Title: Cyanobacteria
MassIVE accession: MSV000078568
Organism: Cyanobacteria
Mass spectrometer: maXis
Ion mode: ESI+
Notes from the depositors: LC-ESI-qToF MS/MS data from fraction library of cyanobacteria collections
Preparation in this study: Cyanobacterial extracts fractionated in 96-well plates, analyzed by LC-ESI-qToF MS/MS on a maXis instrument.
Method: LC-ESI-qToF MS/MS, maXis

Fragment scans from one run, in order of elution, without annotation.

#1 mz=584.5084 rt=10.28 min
584.501 : 100, 582.639 : 14, 582.398 : 29, 581.640 : 11, 581.351 : 9, 563.518 : 9, 554.368 : 10, 548.344 : 9, 519.470 : 9, 513.418 : 13, 508.559 : 10, 454.931 : 9, 430.914 : 9, 380.285 : 13, 294.278 : 12, 291.280 : 9, 254.286 : 12, 252.264 : 9, 226.952 : 15, 179.147 : 11, 142.075 : 10, 125.093 : 9

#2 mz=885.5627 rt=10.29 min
885.554 : 100, 883.657 : 17, 882.653 : 20, 882.608 : 7, 881.600 : 10, 827.537 : 6, 826.527 : 12, 825.532 : 32, 818.546 : 8, 817.537 : 18, 815.356 : 6, 606.325 : 8, 592.472 : 7, 592.254 : 6, 575.258 : 9, 466.523 : 8, 336.252 : 7, 311.168 : 6, 263.271 : 8, 226.954 : 8, 219.107 : 7, 177.123 : 7

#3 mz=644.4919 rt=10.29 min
642.524 : 15, 642.478 : 12, 641.348 : 10, 608.414 : 14, 603.515 : 8, 598.488 : 14, 579.511 : 11, 579.411 : 9, 578.498 : 18, 578.247 : 8, 577.499 : 34, 576.500 : 100, 575.355 : 9, 529.031 : 10, 516.340 : 9, 515.888 : 8, 442.293 : 11, 376.252 : 9, 301.211 : 9, 167.007 : 10, 164.103 : 9, 162.105 : 9

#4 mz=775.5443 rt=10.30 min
773.860 : 17, 773.610 : 43, 773.531 : 20, 773.459 : 28, 772.566 : 19, 772.526 : 24, 771.646 : 21, 771.447 : 22, 729.219 : 16, 673.510 : 25, 611.313 : 16, 522.601 : 29, 520.301 : 22, 519.288 : 39, 498.300 : 27, 497.304 : 100, 494.569 : 17, 466.528 : 17, 313.270 : 17, 263.129 : 17, 262.235 : 15, 226.952 : 58

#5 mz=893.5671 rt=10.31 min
891.677 : 14, 891.623 : 10, 890.571 : 9, 825.689 : 10, 805.450 : 9, 757.387 : 8, 626.521 : 8, 621.414 : 18, 583.239 : 7, 556.247 : 8, 554.240 : 7, 540.241 : 44, 539.242 : 100, 538.231 : 9, 488.745 : 8, 417.192 : 8, 361.197 : 7, 353.182 : 8, 313.151 : 8, 230.929 : 7, 226.952 : 23, 164.925 : 8

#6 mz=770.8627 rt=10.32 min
768.591 : 32, 767.654 : 17, 704.577 : 19, 702.881 : 17, 634.420 : 21, 633.429 : 20, 595.512 : 16, 566.889 : 31, 551.501 : 16, 498.899 : 50, 497.307 : 78, 488.108 : 20, 476.377 : 18, 431.912 : 20, 430.909 : 48, 408.192 : 15, 367.260 : 16, 362.923 : 53, 315.179 : 17, 257.247 : 16, 226.952 : 100, 158.960 : 25

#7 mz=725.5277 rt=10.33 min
723.679 : 8, 723.567 : 12, 722.584 : 10, 703.442 : 10, 687.441 : 10, 686.436 : 48, 685.433 : 100, 660.554 : 7, 659.432 : 8, 658.428 : 8, 592.487 : 7, 588.495 : 8, 499.278 : 7, 498.315 : 11, 497.308 : 36, 471.285 : 9, 471.053 : 7, 470.280 : 16, 469.276 : 48, 285.241 : 15, 219.089 : 7, 203.050 : 7

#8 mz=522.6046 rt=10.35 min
520.590 : 14, 507.502 : 37, 506.568 : 16, 506.491 : 67, 488.485 : 23, 480.513 : 18, 463.743 : 14, 456.825 : 12, 445.996 : 12, 399.044 : 11, 374.963 : 14, 320.867 : 13, 310.252 : 12, 296.323 : 14, 295.166 : 12, 282.276 : 15, 270.314 : 63, 270.273 : 15, 265.272 : 12, 264.267 : 100, 227.123 : 11, 208.204 : 18

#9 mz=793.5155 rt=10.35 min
790.559 : 4, 727.518 : 14, 726.517 : 41, 725.516 : 100, 497.311 : 9, 470.282 : 6, 469.274 : 13, 226.949 : 6

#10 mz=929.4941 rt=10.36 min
927.676 : 11, 927.481 : 10, 926.727 : 12, 925.703 : 14, 885.467 : 15, 883.475 : 17, 825.565 : 12, 790.104 : 12, 747.495 : 20, 728.523 : 17, 727.513 : 22, 726.523 : 37, 725.515 : 100, 702.858 : 11, 692.407 : 12, 537.288 : 12, 509.273 : 15, 466.526 : 13, 430.920 : 12, 311.298 : 11, 226.949 : 14, 158.959 : 10

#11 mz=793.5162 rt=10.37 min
747.500 : 5, 727.522 : 13, 726.520 : 40, 725.517 : 100, 497.308 : 4, 469.277 : 6

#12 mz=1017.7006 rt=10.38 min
1017.687 : 100, 1015.805 : 11, 1014.762 : 8, 1014.738 : 9, 977.485 : 10, 763.475 : 9, 762.476 : 9, 762.412 : 9, 761.486 : 28, 751.532 : 24, 721.538 : 8, 602.520 : 7, 509.396 : 18, 508.547 : 8, 430.913 : 9, 428.921 : 8, 362.923 : 8, 355.411 : 7, 315.151 : 8, 251.124 : 7, 226.953 : 10, 208.107 : 8
